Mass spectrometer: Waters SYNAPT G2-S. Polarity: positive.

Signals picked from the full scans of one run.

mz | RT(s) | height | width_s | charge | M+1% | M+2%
426.250 | 417 | 6.2e3 | 12 | - | - | -
470.276 | 417 | 5.9e3 | 17 | - | - | -
404.237 | 417 | 5.1e3 | 17 | - | - | -
171.102 | 425 | 1.2e4 | 24 | - | - | -
433.258 | 425 | 1.0e4 | 12 | - | - | -
411.245 | 425 | 9.8e3 | 12 | - | - | -
667.422 | 425 | 7.2e3 | 20 | - | - | -
799.501 | 425 | 4.8e3 | 12 | - | - | -
261.110 | 429 | 2.5e4 | 17 | 1 | 15 | -
455.271 | 429 | 1.0e4 | 12 | - | - | -
477.283 | 429 | 9.4e3 | 12 | - | - | -
499.297 | 429 | 9.2e3 | 12 | - | - | -
521.309 | 429 | 7.1e3 | 17 | - | - | -
543.323 | 429 | 6.5e3 | 25 | - | - | -
565.335 | 429 | 5.7e3 | 17 | - | - | -
484.292 | 437 | 1.4e4 | 13 | 2 | 47 | -
506.304 | 437 | 1.4e4 | 13 | 2 | 52 | -
462.278 | 437 | 1.4e4 | 13 | 2 | 50 | -
528.318 | 437 | 1.3e4 | 13 | 2 | 51 | -
440.266 | 437 | 1.1e4 | 13 | - | - | -
550.330 | 437 | 1.1e4 | 17 | 2 | 54 | -
572.342 | 437 | 9.4e3 | 17 | - | - | -
594.357 | 437 | 8.0e3 | 17 | 2 | 57 | -
250.178 | 441 | 9.6e3 | 12 | - | - | -
447.255 | 441 | 4.0e3 | 33 | - | - | -
288.290 | 446 | 1.2e6 | 12 | 1 | 16 | -
244.264 | 446 | 5.0e4 | 17 | - | - | -
601.364 | 446 | 1.2e4 | 13 | 2 | 60 | -
623.378 | 446 | 1.1e4 | 17 | - | - | -
645.391 | 446 | 7.1e3 | 13 | 2 | 69 | -
332.315 | 446 | 6.0e3 | 25 | - | - | -
469.287 | 449 | 1.4e4 | 12 | - | - | -
535.828 | 449 | 9.5e3 | 8 | - | - | -
491.801 | 449 | 9.1e3 | 12 | 2 | 36 | -
513.814 | 449 | 9.0e3 | 29 | 2 | 37 | -
579.854 | 449 | 7.5e3 | 13 | - | - | -
167.994 | 454 | 1.2e4 | 16 | - | - | -
271.188 | 454 | 8.8e3 | 16 | - | - | -
674.411 | 454 | 8.7e3 | 12 | 1 | 31 | -
302.269 | 454 | 7.3e3 | 16 | - | - | -
